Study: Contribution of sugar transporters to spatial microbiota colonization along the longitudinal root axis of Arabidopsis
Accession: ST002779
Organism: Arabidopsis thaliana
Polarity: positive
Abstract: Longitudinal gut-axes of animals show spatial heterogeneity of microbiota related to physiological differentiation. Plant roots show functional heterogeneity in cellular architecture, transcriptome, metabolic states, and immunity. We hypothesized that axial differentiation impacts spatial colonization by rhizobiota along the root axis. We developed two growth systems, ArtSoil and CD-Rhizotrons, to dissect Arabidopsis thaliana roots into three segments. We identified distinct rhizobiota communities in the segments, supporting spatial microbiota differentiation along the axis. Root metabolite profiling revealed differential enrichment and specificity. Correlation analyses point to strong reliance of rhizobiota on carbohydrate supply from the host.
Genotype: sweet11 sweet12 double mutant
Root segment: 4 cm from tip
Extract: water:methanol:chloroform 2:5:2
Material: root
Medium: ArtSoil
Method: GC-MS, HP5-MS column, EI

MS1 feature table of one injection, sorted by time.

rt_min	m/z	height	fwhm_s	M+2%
6.94	80.0	6.1e3	2	-
6.94	112.1	5.1e3	2	-
6.94	93.0	5.0e3	1	-
6.94	140.1	3.3e3	2	-
6.94	121.1	2.9e3	2	-
6.94	65.0	2.0e3	2	-
6.95	168.0	1.7e3	3	-
6.97	115.0	2.1e3	4	-
6.98	113.1	7.8e3	2	-
6.98	182.0	2.3e3	3	-
6.98	144.0	1.6e3	2	-
6.99	114.0	3.4e3	2	-
6.99	252.0	2.6e3	2	-
6.99	71.0	2.4e3	3	-
6.99	120.0	2.4e3	2	-
6.99	161.0	2.1e3	2	-
6.99	210.0	8.9e3	2	-
6.99	171.0	8.3e3	2	-
6.99	68.0	6.9e3	2	-
6.99	212.1	6.2e3	2	-
6.99	143.0	5.3e3	2	-
6.99	109.0	4.2e3	2	-
6.99	99.0	2.8e3	2	-
6.99	185.0	2.7e3	3	-
6.99	100.0	2.4e3	5	-
6.99	195.0	2.4e3	2	-
6.99	166.9	1.5e3	2	-
6.99	196.0	1.4e3	2	-
6.99	152.9	1.3e3	2	-
6.99	220.1	3.7e3	1	-
6.99	156.0	3.3e3	1	-
6.99	112.0	2.5e3	2	-
6.99	102.0	2.1e3	3	-
6.99	206.0	1.7e3	2	-
7.00	219.0	1.9e3	2	-
7.00	190.0	3.6e3	1	-
7.01	175.0	1.3e3	2	-
7.01	145.0	3.8e3	2	-
7.01	173.0	4.0e3	1	-
7.03	125.0	4.4e3	1	-
